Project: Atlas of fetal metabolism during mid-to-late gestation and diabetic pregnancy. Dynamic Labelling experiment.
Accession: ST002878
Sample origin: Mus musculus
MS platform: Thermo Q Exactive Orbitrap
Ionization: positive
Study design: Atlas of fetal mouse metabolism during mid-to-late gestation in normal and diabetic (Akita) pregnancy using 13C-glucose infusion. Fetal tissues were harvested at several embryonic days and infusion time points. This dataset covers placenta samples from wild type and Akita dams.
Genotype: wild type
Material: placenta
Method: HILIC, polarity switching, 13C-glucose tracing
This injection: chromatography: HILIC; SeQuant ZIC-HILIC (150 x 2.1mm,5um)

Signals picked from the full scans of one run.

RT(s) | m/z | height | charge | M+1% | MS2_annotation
424 | 317.8936 | 1.5e5 | - | - |
424 | 362.0825 | 1.5e5 | - | - |
424 | 259.1074 | 1.3e5 | - | - |
424 | 236.9918 | 1.3e5 | - | - |
424 | 263.9256 | 1.1e5 | - | - |
424 | 507.1522 | 9.9e4 | - | - |
427 | 90.0553 | 3.6e6 | 1 | 3 |
427 | 104.1072 | 1.3e6 | 1 | 5 | C5H14NO+
427 | 132.0807 | 1.1e6 | - | - |
427 | 132.0698 | 4.4e5 | 1 | 12 |
427 | 280.0911 | 4.3e5 | 1 | 11 | C8H20NO6P [M+Na]+
427 | 553.1673 | 3.9e5 | 1 | 20 |
427 | 230.9215 | 3.5e5 | - | - |
427 | 132.0847 | 2.5e5 | - | - |
427 | 389.1782 | 2.5e5 | - | - |
427 | 124.9986 | 9.8e4 | - | - |
427 | 87.0791 | 8.1e4 | - | - |
430 | 132.0765 | 2.0e8 | 1 | 2 |
430 | 133.0798 | 9.7e6 | 1 | 2 |
430 | 133.0736 | 2.4e6 | 1 | 5 |
430 | 361.1640 | 5.1e5 | 1 | 13 |
430 | 170.0322 | 4.3e5 | - | - |
430 | 525.1528 | 2.2e5 | 1 | 26 |
430 | 115.0504 | 1.8e5 | - | - |
430 | 343.1633 | 1.6e5 | - | - |
430 | 207.9881 | 1.4e5 | - | - |
430 | 263.1454 | 1.2e5 | - | - |
430 | 308.0971 | 9.8e4 | - | - |
433 | 230.0952 | 8.1e6 | 1 | 9 | Ergothioneine, C9H16N3O2S [M]+
433 | 162.1121 | 7.5e6 | 1 | 7 | C7H16NO3+
433 | 118.0863 | 6.4e6 | 1 | 5 |
433 | 268.0508 | 4.1e6 | 1 | 9 |
433 | 160.1329 | 2.6e6 | 1 | 8 |
433 | 186.1055 | 1.3e6 | 1 | 9 | C8H16N3S+
433 | 204.1226 | 4.1e5 | - | - |
433 | 306.0064 | 3.0e5 | 1 | 11 |
433 | 126.0218 | 2.1e5 | - | - |
433 | 146.1173 | 1.4e5 | - | - |
433 | 127.0326 | 1.3e5 | - | - |
433 | 252.0770 | 1.1e5 | - | - |
433 | 78.9561 | 1.0e5 | - | - |
433 | 497.1384 | 8.0e4 | - | - |
436 | 129.0660 | 2.0e5 | - | - |
436 | 226.8669 | 1.4e5 | - | - |
436 | 479.1381 | 9.8e4 | - | - |
439 | 190.1181 | 4.3e5 | 1 | 9 |
439 | 88.0397 | 2.3e5 | - | - |
439 | 217.1291 | 8.8e4 | - | - |
443 | 134.0446 | 9.2e5 | 1 | 5 |
443 | 156.0766 | 4.2e5 | - | - | histidine, C6H9N3O2 [M+H]+
443 | 209.9561 | 2.5e5 | - | - |
443 | 106.0501 | 2.4e5 | - | - |
443 | 162.0758 | 2.0e5 | - | - |
443 | 249.0532 | 1.4e5 | - | - |
443 | 184.0629 | 1.4e5 | - | - |
443 | 247.9118 | 1.3e5 | - | - |
443 | 116.0343 | 1.1e5 | - | - |
443 | 291.9739 | 8.7e4 | - | - |
443 | 144.0652 | 8.6e4 | - | - |
445 | 222.0287 | 2.3e6 | 1 | 5 | C5H14NO4P [M+K]+
445 | 216.0626 | 3.4e5 | 1 | 6 |
445 | 254.0183 | 2.0e5 | 1 | 6 |
445 | 259.9844 | 1.2e5 | 1 | 7 |
445 | 162.9555 | 1.0e5 | - | - |
445 | 176.0550 | 9.2e4 | - | - |
445 | 158.0446 | 8.7e4 | - | - |
448 | 146.0922 | 2.0e6 | 1 | 6 | C5H12N3O2+
448 | 114.0914 | 1.4e5 | - | - |
452 | 160.1078 | 4.8e5 | 1 | 5 |
452 | 275.0518 | 3.7e5 | 1 | 7 |
452 | 86.0604 | 1.4e5 | 1 | 9 |
452 | 243.9801 | 1.3e5 | - | - |
452 | 184.0798 | 1.1e5 | - | - |
452 | 185.0704 | 9.9e4 | - | - |
452 | 313.0075 | 8.5e4 | - | - |
455 | 184.0730 | 2.9e7 | 1 | 5 | C5H15NO4P+
455 | 192.0320 | 5.3e5 | 1 | 6 |
455 | 206.0549 | 3.0e5 | 1 | 6 |
455 | 146.0268 | 2.7e5 | 1 | 5 |
455 | 87.0445 | 2.5e5 | 1 | 5 |
455 | 124.9998 | 1.2e5 | - | - |
455 | 262.0498 | 8.8e4 | - | - |
458 | 104.0708 | 7.2e5 | 1 | 5 |
458 | 134.0446 | 6.0e5 | - | - |
458 | 86.0605 | 2.4e5 | 1 | 5 |
461 | 336.1391 | 1.0e5 | 1 | 15 |
465 | 176.1028 | 6.3e5 | 1 | 7 |
465 | 159.0762 | 5.8e5 | 1 | 7 |
465 | 214.0583 | 1.2e5 | 1 | 8 |
465 | 98.9845 | 1.2e5 | - | - |
465 | 276.1182 | 1.1e5 | - | - |
468 | 152.0486 | 8.6e5 | 1 | 3 |
468 | 168.0435 | 4.4e5 | - | - |
471 | 489.1132 | 1.0e6 | 1 | 15 | Citicoline, C14H26N4O11P2 [M+H]+
471 | 112.0508 | 9.9e4 | - | - |
475 | 118.0612 | 8.1e6 | 1 | 4 |
475 | 101.0348 | 2.2e5 | - | - |
475 | 329.1479 | 1.0e5 | - | - |
475 | 119.0582 | 9.0e4 | - | - |
478 | 212.0429 | 8.0e5 | 1 | 4 |
478 | 325.0422 | 1.3e5 | 1 | 10 |
481 | 646.0428 | 1.1e5 | 1 | 17 |
485 | 250.0503 | 3.3e6 | 1 | 7 | C7H17KNO4S+
485 | 608.0871 | 4.9e5 | 1 | 19 |
485 | 204.0863 | 4.2e5 | 1 | 8 | C8H14NO5+
485 | 138.0548 | 1.5e5 | 1 | 8 | C7H8NO2+
485 | 324.0581 | 1.2e5 | - | - |
485 | 186.0758 | 1.1e5 | - | - |
485 | 630.0691 | 9.3e4 | 1 | 19 |
488 | 381.0782 | 2.5e5 | 1 | 14 |
488 | 209.0684 | 1.2e5 | 1 | 9 |
488 | 360.1489 | 9.6e4 | 1 | 13 |
488 | 615.1528 | 8.9e4 | 1 | 26 |
488 | 102.0552 | 8.0e4 | - | - |
492 | 201.9639 | 1.2e5 | - | - |
492 | 88.0761 | 1.0e5 | - | - |
495 | 142.0262 | 3.0e6 | 1 | 2 |
495 | 399.1434 | 1.4e6 | 1 | 15 | S-adenosyl-L-methionine, C15H22N6O5S [M+H]+
495 | 428.0355 | 1.0e6 | 1 | 11 |
495 | 179.9820 | 2.7e5 | - | - |
495 | 283.0447 | 2.4e5 | - | - |
495 | 250.0927 | 1.1e5 | 1 | 10 |
495 | 569.0542 | 8.1e4 | - | - |
498 | 164.0080 | 5.1e5 | 1 | 3 |
498 | 120.9661 | 1.9e5 | - | - |
498 | 305.0265 | 1.3e5 | - | - |
498 | 450.0173 | 1.0e5 | - | - |
501 | 185.9900 | 1.3e5 | - | - |
508 | 276.1546 | 4.1e5 | 1 | 12 | C11H22N3O5+
514 | 142.9479 | 1.7e5 | - | - |
518 | 357.1216 | 1.5e5 | 1 | 15 |
518 | 324.0582 | 1.3e5 | 1 | 11 |
518 | 447.0662 | 8.1e4 | 1 | 15 |
524 | 484.1153 | 3.4e5 | 1 | 18 |
524 | 506.0973 | 9.6e4 | 1 | 21 |
524 | 100.1124 | 8.5e4 | 1 | 8 |
527 | 234.0765 | 1.5e6 | 1 | 7 |
527 | 203.0524 | 1.2e6 | 1 | 6 |
527 | 244.0786 | 8.8e4 | - | - |
527 | 219.0049 | 8.4e4 | 1 | 12 |
531 | 243.0259 | 1.9e5 | 1 | 6 | C6H12O8P+
531 | 193.0945 | 1.5e5 | 1 | 8 |
531 | 88.0761 | 1.0e5 | - | - |
531 | 128.9534 | 9.6e4 | - | - |
534 | 527.1568 | 2.0e5 | 1 | 20 |
534 | 522.2014 | 1.4e5 | 1 | 20 |
534 | 291.1291 | 1.4e5 | 1 | 13 |
534 | 325.1119 | 9.7e4 | 1 | 14 |
541 | 427.0940 | 6.3e5 | 1 | 14 |
541 | 405.0083 | 6.1e5 | 1 | 10 | C9H15N2O12P2+
541 | 584.0872 | 1.6e5 | 1 | 17 | C15H28N3O17P2+
541 | 449.0757 | 1.5e5 | 1 | 14 |
541 | 589.0426 | 1.2e5 | 1 | 18 |
544 | 250.0503 | 8.1e5 | 1 | 8 | C7H17KNO4S+
551 | 364.0640 | 2.3e5 | 1 | 10 |
551 | 164.9298 | 9.9e4 | - | - |
555 | 283.0181 | 9.0e4 | 1 | 8 |
562 | 508.0015 | 8.7e5 | 1 | 11 |
562 | 277.1021 | 1.9e5 | 1 | 10 |
562 | 529.9833 | 1.7e5 | 1 | 12 |
568 | 684.2534 | 1.1e5 | 1 | 29 |
572 | 710.0756 | 2.1e5 | - | - |
572 | 709.9326 | 2.1e5 | - | - |
572 | 79.0217 | 1.7e5 | - | - |
572 | 689.2088 | 1.5e5 | 1 | 26 |
572 | 709.7893 | 1.5e5 | 1 | 7 |
572 | 710.2190 | 1.4e5 | - | - |
572 | 261.0363 | 1.2e5 | - | - |
572 | 621.4424 | 1.1e5 | - | - |
572 | 828.0870 | 9.7e4 | 3 | 75 |
572 | 710.3618 | 9.5e4 | - | - |
572 | 827.9199 | 8.1e4 | 3 | 121 |
572 | 621.5673 | 8.0e4 | - | - |
575 | 621.3169 | 1.1e5 | - | - |
579 | 128.9534 | 2.4e5 | - | - |
579 | 123.0552 | 8.9e4 | - | - |
586 | 186.9999 | 9.0e4 | - | - |
589 | 205.1544 | 1.1e5 | 1 | 8 |
592 | 212.0946 | 1.3e7 | 1 | 8 |
592 | 613.1578 | 5.3e6 | 1 | 24 |
592 | 307.0825 | 1.9e6 | 2 | 22 |
592 | 635.1395 | 8.8e5 | 1 | 25 |
592 | 171.1125 | 7.6e5 | 1 | 9 | C8H15N2O2+
592 | 242.6413 | 5.9e5 | 2 | 23 |
592 | 308.0809 | 1.2e5 | 2 | 31 |
592 | 88.0761 | 1.1e5 | - | - |
592 | 657.1213 | 1.1e5 | 1 | 30 |
592 | 276.1950 | 8.7e4 | - | - | C17H26NO2+
592 | 484.1154 | 8.2e4 | - | - |
595 | 212.0863 | 9.0e4 | - | - |
599 | 175.1438 | 5.9e5 | 1 | 8 | C8H19N2O2+
599 | 164.9202 | 1.6e5 | - | - |
599 | 142.9383 | 9.3e4 | - | - |
602 | 113.1155 | 1.6e5 | - | - |
609 | 164.9298 | 9.2e4 | - | - |
609 | 144.9272 | 9.0e4 | - | - |
623 | 444.0302 | 2.7e5 | 1 | 10 |
623 | 606.0827 | 1.8e5 | 1 | 20 | C16H26N5O16P2+
626 | 162.1122 | 3.7e5 | 1 | 6 | C7H16NO3+
630 | 484.9743 | 1.1e5 | 1 | 11 |
644 | 215.0156 | 5.1e5 | 1 | 7 |
644 | 171.1125 | 3.1e5 | - | - | C8H15N2O2+
644 | 236.9975 | 2.5e5 | 1 | 7 |
647 | 126.1025 | 9.6e4 | 1 | 7 |
654 | 79.0217 | 1.5e5 | - | - |
664 | 203.1500 | 9.3e5 | 1 | 9 | C8H19N4O2+
678 | 191.1387 | 1.2e5 | 1 | 9 |
681 | 116.0707 | 1.9e5 | 1 | 5 |
681 | 133.0970 | 1.5e5 | 1 | 6 |
692 | 298.1864 | 1.2e5 | 1 | 15 |
699 | 128.9534 | 4.2e5 | - | - |
699 | 171.1125 | 2.8e5 | - | - | C8H15N2O2+
699 | 79.0217 | 1.5e5 | - | - |
699 | 113.1155 | 1.3e5 | - | - |
705 | 189.1594 | 2.4e6 | 1 | 10 | C9H21N2O2+
705 | 114.0914 | 2.2e5 | - | - |
705 | 131.1177 | 1.4e5 | 1 | 8 |
732 | 325.1595 | 8.2e4 | 1 | 15 |
735 | 189.1343 | 1.5e5 | 1 | 8 | C7H17N4O2+
735 | 130.0861 | 1.2e5 | 1 | 8 |
739 | 161.1282 | 8.5e5 | 1 | 8 | N-Methyllysine, C7H16N2O2 [M+H]+
765 | 322.0759 | 3.5e5 | 1 | 11 | C11H16NO10+
765 | 344.0577 | 2.5e5 | 1 | 12 |
765 | 112.0871 | 1.5e5 | - | - |
765 | 113.1155 | 1.1e5 | - | - |
765 | 104.0709 | 1.0e5 | - | - |
765 | 366.0397 | 8.4e4 | - | - |
778 | 147.1125 | 6.8e6 | 1 | 7 |
778 | 130.0861 | 3.8e6 | 1 | 7 |
778 | 169.0944 | 9.3e5 | 1 | 6 |
778 | 191.0763 | 6.2e5 | 1 | 7 |
778 | 84.0812 | 4.5e5 | 1 | 5 |
778 | 358.1995 | 3.9e5 | 1 | 14 |
778 | 129.1022 | 1.9e5 | 1 | 7 |
778 | 79.0217 | 1.7e5 | - | - |
778 | 359.1630 | 1.5e5 | 1 | 12 |
778 | 231.0686 | 1.1e5 | 1 | 7 |
778 | 527.2502 | 8.7e4 | 1 | 23 | C33H36FN2OS+
805 | 79.0217 | 1.5e5 | - | - |
808 | 171.1125 | 3.1e5 | - | - | C8H15N2O2+
814 | 175.1186 | 1.3e7 | 1 | 7 | Arginine, C6H14N4O2 [M+H]+
814 | 176.1160 | 1.9e5 | 1 | 6 |
814 | 158.0922 | 1.6e5 | 1 | 7 | C6H12N3O2+
814 | 197.1005 | 1.5e5 | 1 | 7 | Arginine, C6H14N4O2 [M+Na]+
814 | 116.0706 | 1.2e5 | 1 | 5 |
814 | 386.2055 | 1.2e5 | 1 | 16 |
814 | 219.0822 | 9.1e4 | 1 | 9 |
818 | 104.1072 | 3.2e6 | 1 | 1 |
828 | 88.0761 | 1.1e5 | - | - |
835 | 104.1072 | 1.8e7 | 1 | 0 |
838 | 104.1108 | 1.2e5 | - | - |
841 | 105.1104 | 9.7e5 | 1 | 2 |
841 | 88.0761 | 1.2e5 | - | - |
868 | 246.1805 | 5.1e5 | 1 | 12 | C11H24N3O3+
871 | 189.1342 | 2.7e6 | 1 | 7 | Homoarginine, C7H16N4O2 [M+H]+
881 | 104.0708 | 8.8e4 | - | - | C4H10NO2+
911 | 79.0217 | 1.7e5 | - | - |
938 | 160.0754 | 1.5e5 | - | - |
951 | 120.0236 | 9.1e4 | - | - |
954 | 160.0754 | 2.1e5 | - | - |
965 | 160.0754 | 2.0e5 | 1 | 11 |
968 | 120.0236 | 9.9e4 | - | - |
998 | 120.0236 | 1.1e5 | - | - |
1031 | 104.0708 | 8.9e4 | - | - | C4H10NO2+
1044 | 88.0761 | 1.2e5 | - | - | C4H10NO+
1061 | 120.0236 | 1.4e5 | - | - |
1104 | 137.0707 | 2.2e5 | 1 | 8 | C7H9N2O+
1110 | 120.0236 | 1.5e5 | - | - |
1114 | 79.0217 | 1.8e5 | - | - |
1123 | 171.1125 | 3.1e5 | - | - | C8H15N2O2+
1143 | 120.0236 | 1.5e5 | - | - |
1172 | 88.0761 | 1.1e5 | - | - |
1179 | 120.0236 | 1.6e5 | - | - |
1182 | 143.0394 | 3.1e5 | - | - |
1182 | 104.0708 | 9.4e4 | - | - | C4H10NO2+
1189 | 79.0217 | 1.9e5 | - | - |
1199 | 120.0236 | 1.7e5 | - | - |
1222 | 88.0761 | 1.1e5 | - | - |
1251 | 120.0236 | 1.7e5 | - | - |
1255 | 88.0761 | 1.1e5 | - | - |
1264 | 120.0236 | 1.6e5 | - | - |
1271 | 79.0217 | 2.0e5 | - | - |
1271 | 250.0503 | 1.5e5 | - | - | C7H17KNO4S+
1284 | 88.0761 | 1.1e5 | - | - |
1287 | 171.1125 | 3.8e5 | - | - | C8H15N2O2+
1287 | 120.0236 | 1.6e5 | - | - |
1297 | 79.0217 | 2.0e5 | - | - |
1311 | 171.1125 | 3.7e5 | - | - | C8H15N2O2+
1317 | 88.0761 | 1.1e5 | - | - |
1317 | 119.0396 | 1.0e5 | - | - |
1320 | 143.0394 | 2.8e5 | - | - |
1330 | 194.0843 | 3.3e5 | - | - | C7H16NO3S+
1337 | 239.1384 | 1.4e5 | - | - | C12H19N2O3+
1360 | 79.0217 | 2.1e5 | - | - |
1369 | 88.0761 | 9.9e4 | - | - |
1373 | 274.9095 | 2.7e5 | - | - |
1373 | 340.8812 | 1.7e5 | - | - |
1373 | 446.8452 | 9.4e4 | - | - |
1373 | 380.8735 | 9.2e4 | - | - |
1379 | 234.0765 | 1.1e6 | 1 | 7 |
1382 | 276.1951 | 1.8e6 | 1 | 18 | C17H26NO2+
1382 | 316.1873 | 2.4e5 | - | - |
1382 | 290.2681 | 2.4e5 | - | - |
1382 | 405.1983 | 1.7e5 | 1 | 21 |
1382 | 365.2060 | 1.5e5 | 1 | 20 | C19H29N2O5+
1382 | 383.2164 | 1.5e5 | 1 | 20 |
1382 | 234.1846 | 1.3e5 | - | - |
1382 | 275.2573 | 1.3e5 | - | - |
1382 | 220.1326 | 1.2e5 | - | - |
1382 | 163.0750 | 1.1e5 | - | - |
1382 | 353.2060 | 1.1e5 | 1 | 20 |
1382 | 279.1583 | 9.7e4 | - | - |
1382 | 400.2429 | 8.4e4 | 1 | 20 |
1382 | 161.0958 | 8.4e4 | - | - |
1386 | 149.0231 | 7.3e5 | 1 | 9 |
1386 | 228.1953 | 3.3e5 | 1 | 13 | C13H26NO2+
1386 | 172.1329 | 3.2e5 | 1 | 11 | C9H18NO2+
1386 | 230.2473 | 2.3e5 | - | - |
1386 | 258.2785 | 2.2e5 | 1 | 17 |
1386 | 313.1424 | 2.1e5 | 1 | 21 |
1386 | 205.0856 | 2.0e5 | 1 | 13 |
1386 | 109.1014 | 1.9e5 | 1 | 9 |
1386 | 155.1064 | 1.5e5 | 1 | 10 |
1386 | 91.0546 | 1.2e5 | - | - |
1386 | 158.1537 | 8.4e4 | - | - |
1389 | 338.3406 | 1.0e6 | 1 | 23 |
1389 | 279.0925 | 8.5e5 | 1 | 19 |
1389 | 256.2627 | 2.5e5 | - | - | C16H34NO+
1389 | 114.0914 | 1.6e5 | - | - |
1389 | 237.1954 | 1.0e5 | 1 | 15 |
1389 | 282.2782 | 9.3e4 | - | - |
1392 | 95.0607 | 1.1e5 | 1 | 6 |
1395 | 88.0761 | 1.4e5 | - | - | C4H10NO+
1399 | 171.1125 | 2.1e5 | - | - | C8H15N2O2+
1399 | 202.1798 | 1.6e5 | 1 | 11 |
1399 | 663.4516 | 1.3e5 | 1 | 47 |
1416 | 113.1156 | 1.8e5 | - | - |
1467 | 171.1125 | 1.8e5 | - | - | C8H15N2O2+
1505 | 168.9457 | 1.6e5 | - | - |
1578 | 79.0217 | 1.4e5 | - | - |
1584 | 171.1124 | 2.2e5 | - | - | C8H15N2O2+
1591 | 168.9456 | 3.8e5 | - | - |
1598 | 79.0217 | 1.4e5 | - | - |
1626 | 79.0217 | 1.4e5 | - | - |
1633 | 168.9457 | 5.3e5 | - | - |
1653 | 95.0858 | 8.8e4 | - | - | C7H11+
